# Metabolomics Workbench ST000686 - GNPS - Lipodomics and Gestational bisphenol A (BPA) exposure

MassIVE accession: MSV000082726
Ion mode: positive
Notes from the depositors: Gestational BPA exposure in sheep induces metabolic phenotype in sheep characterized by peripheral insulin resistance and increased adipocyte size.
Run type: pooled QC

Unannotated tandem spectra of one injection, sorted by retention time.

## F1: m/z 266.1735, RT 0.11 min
mz,rel. int.
115.0773,22
149.0229,202
150.0249,214
164.9577,36
165.0040,48
183.0157,43
192.9581,43
249.1385,33
249.1722,40
266.1732,1000

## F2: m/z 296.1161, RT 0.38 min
mz,rel. int.
86.0984,77
104.1068,337
112.8978,144
114.8925,1000
116.8913,733
138.9382,177
149.0236,101
222.9868,85
236.9933,481
238.8809,92

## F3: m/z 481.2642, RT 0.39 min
mz,rel. int.
136.9399,1000
202.9683,60
218.9434,679
234.9165,192
284.9727,85
300.9471,598
316.9212,638
382.9500,116
398.9228,93
481.2613,78

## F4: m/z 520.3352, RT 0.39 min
mz,rel. int.
112.8952,699
114.8925,480
166.9503,853
264.7541,328
268.8325,550
294.8739,384
324.8857,340
340.8613,333
503.3082,861
520.3344,1000

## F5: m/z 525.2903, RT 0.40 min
mz,rel. int.
112.8962,137
114.8932,214
136.9395,135
262.9234,76
268.8322,99
278.9008,271
292.8789,78
427.7690,80
442.9088,157
525.2842,1000

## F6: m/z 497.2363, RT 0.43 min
mz,rel. int.
136.9401,1000
218.9436,632
234.9177,467
300.9473,279
316.9215,826
317.9249,28
332.8954,181
398.9253,265
414.8983,61
497.2375,465

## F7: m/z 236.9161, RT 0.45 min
mz,rel. int.
136.9399,443
138.9383,1000
192.0796,37
193.0895,23
194.0955,97
236.9155,105

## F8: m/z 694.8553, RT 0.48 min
mz,rel. int.
136.9395,401
176.8750,465
318.9203,557
334.8944,406
496.9030,549
498.8992,509
596.8791,1000
596.9753,346
634.8148,609
694.8544,912

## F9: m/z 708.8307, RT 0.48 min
mz,rel. int.
234.9183,566
283.0499,668
316.9211,626
332.8959,686
414.8982,567
425.1344,313
453.1710,750
512.8746,1000
610.8503,788
708.8319,637

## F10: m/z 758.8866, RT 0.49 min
mz,rel. int.
234.9159,334
300.9461,524
316.9236,429
383.0267,279
480.9294,781
496.9040,466
578.9052,903
660.9092,407
660.9837,387
758.8820,1000

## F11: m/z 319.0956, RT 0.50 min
mz,rel. int.
94.9299,90
136.9403,279
138.9376,432
218.9417,86
220.9420,204
233.0361,42
236.9138,103
274.9090,93
301.2149,35
319.0957,1000

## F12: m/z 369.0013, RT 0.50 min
mz,rel. int.
105.0702,19
112.8956,37
114.8941,13
270.8333,26
271.0504,16
279.0093,19
286.9697,20
307.0007,26
325.0141,46
369.0019,1000

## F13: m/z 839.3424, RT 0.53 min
mz,rel. int.
425.1375,326
453.1693,1000
839.3428,134

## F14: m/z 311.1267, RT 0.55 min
mz,rel. int.
114.8938,155
135.0442,71
153.0544,166
209.1176,1000
251.1274,341
275.2039,110
279.1974,65
293.1778,67
293.2095,258
311.1265,654

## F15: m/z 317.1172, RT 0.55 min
mz,rel. int.
136.9399,615
160.9004,23
176.8742,24
196.9537,56
218.9425,322
219.0726,24
234.9177,85
235.0514,75
274.9727,24
317.1148,1000

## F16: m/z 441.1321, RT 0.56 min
mz,rel. int.
91.0559,75
107.0843,91
115.0513,44
117.0672,98
119.0852,1000
133.0631,56
135.0807,480
239.1505,50
283.0462,41
441.1323,447

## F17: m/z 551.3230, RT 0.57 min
mz,rel. int.
453.1678,1000
551.3184,301

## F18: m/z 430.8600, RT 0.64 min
mz,rel. int.
119.0855,108
133.0646,1000
135.0797,50
151.0755,41
279.1226,161
297.1335,662
395.2949,135
413.3044,86
414.1997,63
415.2128,66

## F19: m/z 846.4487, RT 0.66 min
mz,rel. int.
119.0858,136
135.0803,36
281.1385,71
415.2122,1000
432.2386,466
846.4435,205

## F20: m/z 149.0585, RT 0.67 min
mz,rel. int.
50.0180,21
51.0258,64
53.0415,45
65.0405,136
77.0393,504
93.0338,35
105.0343,728
121.0287,140
133.0667,17
149.0595,1000

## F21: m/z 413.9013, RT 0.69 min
mz,rel. int.
107.0890,47
119.0854,1000
120.0898,77
133.0651,89
134.0672,85
135.0804,109
263.1299,101
279.1260,48
285.1789,49
354.0275,148

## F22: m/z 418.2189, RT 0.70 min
mz,rel. int.
91.0552,20
117.0698,20
119.0862,866
120.0894,814
121.0927,243
122.0968,33
133.0650,20
135.0804,38
136.0846,40
418.2222,1000

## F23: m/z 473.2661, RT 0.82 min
mz,rel. int.
59.0623,417
387.1945,8
391.1662,14
409.1718,19
413.1982,11
455.3546,19
473.2658,1000

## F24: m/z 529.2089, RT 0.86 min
mz,rel. int.
114.8944,20
409.1758,248
473.1476,1000
529.2097,542

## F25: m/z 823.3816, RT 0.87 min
mz,rel. int.
407.1870,24
409.1730,276
409.2228,20
437.1936,1000
438.1964,59
439.2015,30
453.1663,107
454.1724,58
455.1676,82
823.3824,431

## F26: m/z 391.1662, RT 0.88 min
mz,rel. int.
149.0235,150
173.0950,31
183.0477,14
225.0549,27
251.0321,15
269.0455,18
287.0552,66
331.0439,173
355.2665,25
391.1639,1000

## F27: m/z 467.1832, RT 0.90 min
mz,rel. int.
337.0237,42
338.0300,34
393.0863,38
394.0892,166
407.1595,35
413.3444,42
431.3531,63
449.3603,55
450.1523,154
467.1841,1000

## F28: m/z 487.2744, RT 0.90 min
mz,rel. int.
59.0623,390
88.1121,1000
89.1155,572
119.0844,640
171.1383,180
193.1635,143
427.1385,497
427.2114,142
431.1409,357
469.3305,595

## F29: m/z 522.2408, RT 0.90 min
mz,rel. int.
147.1180,25
260.9920,90
337.0243,119
393.0868,432
449.1493,1000
505.2136,59
522.2382,139

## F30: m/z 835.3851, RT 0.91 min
mz,rel. int.
419.1835,24
421.1770,76
421.2063,325
437.1441,20
437.1935,1000
835.3806,427

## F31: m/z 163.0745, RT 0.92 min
mz,rel. int.
51.0249,49
53.0412,63
77.0400,525
105.0345,1000
163.0757,559

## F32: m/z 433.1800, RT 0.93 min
mz,rel. int.
119.0856,655
120.0887,207
133.0642,59
134.0683,38
135.0802,199
136.0833,112
281.1383,79
282.1404,144
415.3221,34
416.2157,1000

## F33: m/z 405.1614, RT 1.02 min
mz,rel. int.
119.0256,44
133.0644,70
175.0149,147
187.1115,46
227.0450,52
293.0332,223
337.1822,54
349.0975,946
388.1985,93
405.1639,1000

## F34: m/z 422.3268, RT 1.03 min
mz,rel. int.
85.0293,46
175.0141,36
211.2063,25
293.0358,66
315.0024,14
349.0985,325
387.2874,23
405.1606,303
405.3154,23
422.3279,1000

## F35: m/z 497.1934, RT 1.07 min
mz,rel. int.
100.1144,397
119.0850,374
124.9989,197
184.0748,299
197.1901,309
398.2079,264
437.1605,461
437.1932,1000
479.3309,193
480.3597,290

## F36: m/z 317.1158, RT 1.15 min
mz,rel. int.
196.9549,31
256.9639,80
264.2400,19
274.9781,76
281.2617,29
282.2506,146
292.9827,30
299.2582,34
300.2647,103
317.1163,1000

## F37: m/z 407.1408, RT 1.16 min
mz,rel. int.
133.0815,16
175.0156,41
214.9548,20
329.2791,19
347.2264,19
351.0962,48
371.2917,26
389.2704,14
389.3062,41
407.1405,1000

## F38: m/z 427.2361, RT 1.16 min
mz,rel. int.
59.0627,231
59.0732,61
119.0863,240
262.9769,48
280.9872,50
293.1361,51
344.9874,101
355.8753,75
395.1806,59
427.2375,1000

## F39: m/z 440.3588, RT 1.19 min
mz,rel. int.
89.0604,79
133.0852,116
177.1117,94
185.1888,37
221.1379,28
283.1748,398
423.2246,30
423.3332,816
424.2098,35
440.3621,1000

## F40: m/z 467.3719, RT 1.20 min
mz,rel. int.
279.2307,112
291.2354,76
319.2308,93
403.3591,102
407.1806,74
413.3450,320
421.3732,122
431.3516,540
449.3673,521
467.3775,1000

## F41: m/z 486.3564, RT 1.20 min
mz,rel. int.
88.1127,583
399.2530,106
405.3741,91
415.3540,150
433.3725,174
441.2309,56
451.3816,165
469.3710,87
469.4059,81
486.3578,1000

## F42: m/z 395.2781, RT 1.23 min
mz,rel. int.
81.0753,24
195.1180,37
196.1281,42
323.1821,24
335.0501,36
335.1535,36
359.2927,180
377.2982,96
377.3441,126
395.2780,1000

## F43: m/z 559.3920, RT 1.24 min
mz,rel. int.
86.0967,32
104.1073,75
162.9554,115
338.2759,37
483.2498,27
499.2247,93
500.2254,1000
559.3961,879

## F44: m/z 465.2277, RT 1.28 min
mz,rel. int.
133.0652,18
184.0730,14
349.0971,17
401.3399,18
405.1685,471
411.3211,16
429.3343,29
447.3484,45
448.1698,22
465.2263,1000

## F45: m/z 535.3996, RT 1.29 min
mz,rel. int.
307.1078,20
338.1813,20
339.2516,332
363.1721,27
419.2314,35
475.3003,52
500.3921,18
517.3799,50
518.2057,18
535.3978,1000

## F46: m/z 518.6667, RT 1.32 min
mz,rel. int.
184.0725,956
404.2932,271
455.1815,646
457.2350,216
458.2413,505
459.2366,1000
473.1942,769
483.3797,444
500.3107,484
503.3394,302

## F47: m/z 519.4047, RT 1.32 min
mz,rel. int.
104.1059,111
184.0742,576
403.3584,171
405.2982,110
460.2396,112
465.3763,145
483.3869,286
501.3947,560
502.3289,358
519.4025,1000

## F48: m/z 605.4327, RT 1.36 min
mz,rel. int.
56.0509,8
71.0774,14
86.0978,165
104.1089,9
198.0871,13
520.3494,11
534.3573,84
545.2919,9
575.8080,12
605.4297,1000

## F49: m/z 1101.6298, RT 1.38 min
mz,rel. int.
104.1091,6
499.2222,17
523.2222,23
542.3271,5
558.2949,164
582.2948,156
1101.6316,1000

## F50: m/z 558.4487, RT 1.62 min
mz,rel. int.
89.0603,33
133.0855,62
134.0884,43
177.1117,24
371.2297,43
372.2308,138
373.2352,166
499.2234,31
541.4249,56
558.4498,1000

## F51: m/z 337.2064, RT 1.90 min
mz,rel. int.
89.0621,247
133.0852,135
151.0966,757
152.0993,276
163.0033,78
170.9940,100
185.0108,86
319.1966,1000
320.2870,327
337.2035,356

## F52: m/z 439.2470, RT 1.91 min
mz,rel. int.
133.0644,34
135.0805,45
263.1315,28
319.1960,1000
337.2069,287
379.2186,148
379.2554,22
439.2494,288

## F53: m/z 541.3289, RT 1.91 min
mz,rel. int.
104.1076,106
184.0738,100
219.1733,73
339.2892,55
475.2163,44
504.3472,152
505.4275,65
506.4332,46
523.4387,94
541.3327,1000

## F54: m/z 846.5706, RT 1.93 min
mz,rel. int.
104.1076,17
262.0858,14
463.2234,122
485.2676,123
544.3403,521
566.3209,67
840.5432,12
846.5630,1000

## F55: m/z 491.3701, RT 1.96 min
mz,rel. int.
165.0310,46
183.0411,105
211.1302,145
229.0032,190
303.2295,52
379.1679,40
403.3591,63
431.3517,105
435.1721,436
491.3738,1000

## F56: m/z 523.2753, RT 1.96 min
mz,rel. int.
86.0973,35
104.1077,207
105.1107,64
124.9996,58
184.0734,1000
185.0762,260
340.2936,42
446.2757,24
505.3492,428
521.6804,34

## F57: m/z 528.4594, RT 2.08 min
mz,rel. int.
89.0612,217
133.0858,400
134.0888,198
177.1118,154
178.1155,101
327.2019,396
328.2050,949
329.2079,1000
469.2738,595
511.4123,416

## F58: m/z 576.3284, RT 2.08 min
mz,rel. int.
88.1133,165
119.0859,262
133.0652,63
263.1279,89
307.1185,30
397.2021,82
411.1816,31
520.3409,31
531.2761,487
576.3318,1000

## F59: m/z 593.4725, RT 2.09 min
mz,rel. int.
455.1393,180
474.2657,162
477.1181,438
511.2014,324
533.3398,224
533.3555,109
557.4578,228
575.4751,367
576.4905,104
593.4758,1000

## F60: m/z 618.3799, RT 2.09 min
mz,rel. int.
88.1131,367
119.0854,17
531.2739,42
533.3431,9
618.3814,1000

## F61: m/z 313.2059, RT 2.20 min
mz,rel. int.
57.0701,47
91.0558,758
137.0941,44
149.0231,1000
205.0862,268
239.0694,59
253.2141,88
281.2469,68
295.1959,890
313.2060,527

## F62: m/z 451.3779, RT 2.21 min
mz,rel. int.
322.0305,56
336.1762,47
377.0926,74
378.0955,175
397.3513,49
405.3710,47
415.3567,228
433.3690,179
434.1579,1000
451.3732,253

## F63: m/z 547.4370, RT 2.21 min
mz,rel. int.
59.0623,135
119.0858,62
146.9815,291
341.3062,107
342.3099,286
487.2798,155
488.2845,1000
529.4250,64
531.2761,272
547.4335,291

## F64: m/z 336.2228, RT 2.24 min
mz,rel. int.
295.1948,1000
313.2069,466
331.2148,111
336.2232,37

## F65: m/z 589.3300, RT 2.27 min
mz,rel. int.
59.0627,210
531.2775,10
587.4344,10
587.5565,9
589.3289,1000

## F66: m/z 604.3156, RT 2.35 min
mz,rel. int.
74.0989,28
104.1067,28
146.9822,24
341.3043,32
443.2596,18
487.2795,329
546.3542,879
604.3148,1000

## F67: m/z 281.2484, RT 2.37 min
mz,rel. int.
57.0723,63
149.0224,508
150.0265,938
151.0281,1000
161.0374,99
184.0721,96
207.0910,165
245.2281,69
263.2370,89
281.2481,214

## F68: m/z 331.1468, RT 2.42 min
mz,rel. int.
147.0810,63
205.1010,130
220.1241,952
223.1465,120
225.0667,50
235.1482,1000
236.1187,88
237.1628,75
251.1470,49
331.1458,887

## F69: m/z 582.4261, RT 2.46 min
mz,rel. int.
104.1074,30
184.0731,180
300.2925,29
441.7654,59
506.3635,121
524.3730,1000
582.4280,107

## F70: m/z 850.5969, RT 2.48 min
mz,rel. int.
104.1072,15
465.2375,175
487.2822,142
546.3557,585
547.3537,12
568.3394,83
850.5958,1000

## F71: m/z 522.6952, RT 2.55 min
mz,rel. int.
104.1075,219
184.0737,1000
403.2184,188
459.2198,223
477.2328,120
487.4088,148
500.8076,125
501.3069,164
504.3484,227
505.4230,177

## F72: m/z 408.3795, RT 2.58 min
mz,rel. int.
89.0608,147
133.0863,175
151.0967,37
177.1126,57
195.1236,1000
391.3442,481

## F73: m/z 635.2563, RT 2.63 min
mz,rel. int.
184.0738,385
355.2178,801
373.2373,78
553.2595,1000
579.2230,390
617.4329,302
635.2607,408

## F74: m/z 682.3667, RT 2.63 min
mz,rel. int.
337.0258,6
393.0842,8
525.1824,30
581.2460,120
622.3344,9
637.3078,219
680.1697,7
682.3669,1000

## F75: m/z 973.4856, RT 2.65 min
mz,rel. int.
581.2452,161
582.2477,118
583.2509,37
637.3083,1000
638.3118,928
639.3140,331
654.3339,287
655.3377,259
656.3395,85
973.4901,441

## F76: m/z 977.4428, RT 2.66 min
mz,rel. int.
659.2901,1000
659.7904,30
660.2944,182
977.4422,759

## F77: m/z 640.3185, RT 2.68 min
mz,rel. int.
338.0281,16
339.0304,26
394.0920,17
395.0931,26
471.1257,15
527.1884,70
528.1910,106
583.2517,136
584.2546,456
640.3178,1000

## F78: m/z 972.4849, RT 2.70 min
mz,rel. int.
581.2455,142
637.3090,1000
638.3127,183
654.3350,263
655.3378,51
972.4871,164

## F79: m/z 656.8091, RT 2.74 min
mz,rel. int.
525.1807,153
581.2433,511
583.2492,180
584.2521,272
637.3060,1000
638.3089,204
639.3120,317
640.3146,814
654.3322,125
656.8093,196

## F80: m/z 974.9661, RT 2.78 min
mz,rel. int.
581.2437,135
637.3071,1000
638.3149,222
654.3369,169
655.3369,44
659.2906,699
660.2930,106
966.4558,45
966.9511,39
974.9652,763

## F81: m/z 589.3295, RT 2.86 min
mz,rel. int.
59.0623,361
587.4325,8
589.3297,1000

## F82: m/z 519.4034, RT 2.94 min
mz,rel. int.
239.1627,146
281.0524,38
295.2227,25
303.2303,47
382.3030,45
459.2513,31
460.2494,59
475.3715,32
501.4670,29
519.4023,1000

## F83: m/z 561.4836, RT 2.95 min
mz,rel. int.
104.1066,29
449.3644,20
463.3784,24
501.2953,27
502.3007,216
525.4667,24
543.4801,61
561.4901,1000

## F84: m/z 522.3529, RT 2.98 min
mz,rel. int.
104.1052,28
171.1161,19
184.0718,229
287.2339,18
451.3967,31
469.4034,161
487.4134,142
504.3442,78
505.4250,155
522.3564,1000

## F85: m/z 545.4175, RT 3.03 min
mz,rel. int.
165.0304,40
183.0415,107
229.0025,202
273.1819,32
295.2216,22
321.2404,39
379.1101,73
435.1709,549
485.3563,26
545.4179,1000

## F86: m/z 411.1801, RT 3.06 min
mz,rel. int.
133.0647,954
133.0954,68
157.1067,37
215.1094,86
329.2502,143
351.2920,194
379.3194,158
393.1794,78
393.3347,59
411.1819,1000

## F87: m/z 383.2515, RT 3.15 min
mz,rel. int.
301.1434,23
322.1947,20
323.2263,1000
341.2365,558
359.2472,72
383.2562,315

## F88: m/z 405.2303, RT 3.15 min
mz,rel. int.
97.1019,44
293.2467,78
323.2264,998
327.2988,56
341.2360,577
345.2184,110
345.2988,54
359.2512,98
364.2519,47
405.2317,1000

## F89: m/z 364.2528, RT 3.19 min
mz,rel. int.
57.0732,46
253.2517,53
254.2546,86
255.2580,160
273.2704,50
323.2263,1000
327.2907,78
329.2966,882
341.2363,465
347.3062,423

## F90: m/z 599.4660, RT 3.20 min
mz,rel. int.
219.1740,111
220.1775,125
221.1807,59
321.2381,6
457.3275,5
499.3787,6
528.4882,7
581.4526,13
582.3817,14
599.4678,1000

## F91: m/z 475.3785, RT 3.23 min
mz,rel. int.
148.9976,28
161.1342,8
251.0494,105
307.1075,78
363.1738,179
415.2657,43
419.2409,116
457.3390,26
457.3685,20
475.3783,1000

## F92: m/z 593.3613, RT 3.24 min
mz,rel. int.
307.1079,88
321.2407,40
339.2505,88
363.1719,212
419.2355,106
475.2963,97
540.4462,35
558.4587,69
576.4713,65
593.3650,1000

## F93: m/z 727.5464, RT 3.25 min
mz,rel. int.
309.2106,114
323.2256,25
327.2226,49
383.2491,49
443.2702,174
607.5017,29
667.5206,1000
685.5319,32
727.5435,57

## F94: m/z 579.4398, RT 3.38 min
mz,rel. int.
300.2083,22
301.1413,223
393.3724,11
463.3711,9
519.1837,12
543.4788,46
547.4437,9
561.4889,130
562.2621,11
579.4396,1000

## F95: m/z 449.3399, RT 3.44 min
mz,rel. int.
59.0615,1000
59.0681,631
159.1180,93
181.0103,198
367.2890,633
389.2515,145
389.3100,362
407.2653,222
414.2883,224
431.3500,153

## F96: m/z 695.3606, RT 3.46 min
mz,rel. int.
59.0621,185
525.2142,6
580.5421,24
581.2748,10
591.3441,6
635.4579,28
635.7939,6
637.3450,85
693.1564,5
695.3655,1000

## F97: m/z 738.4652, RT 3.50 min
mz,rel. int.
102.1277,145
482.3241,8
555.3967,37
637.3276,123
659.2875,69
678.1349,9
679.4045,31
680.4081,9
736.1403,10
738.4645,1000

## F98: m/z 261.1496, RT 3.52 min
mz,rel. int.
98.9759,1000
99.9799,388
140.0029,444
140.9627,148
141.0022,106
141.0135,127
159.0328,225
160.0361,181
201.0591,152
243.2156,167

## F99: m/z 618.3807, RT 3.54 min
mz,rel. int.
88.1117,358
276.0974,10
400.1512,15
438.2049,14
441.3276,16
506.1930,75
531.2768,18
562.2595,28
590.3556,11
618.3807,1000

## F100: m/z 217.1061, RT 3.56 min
mz,rel. int.
98.9758,338
128.0611,30
155.0776,66
157.0160,132
173.0802,87
175.0316,87
217.1049,1000
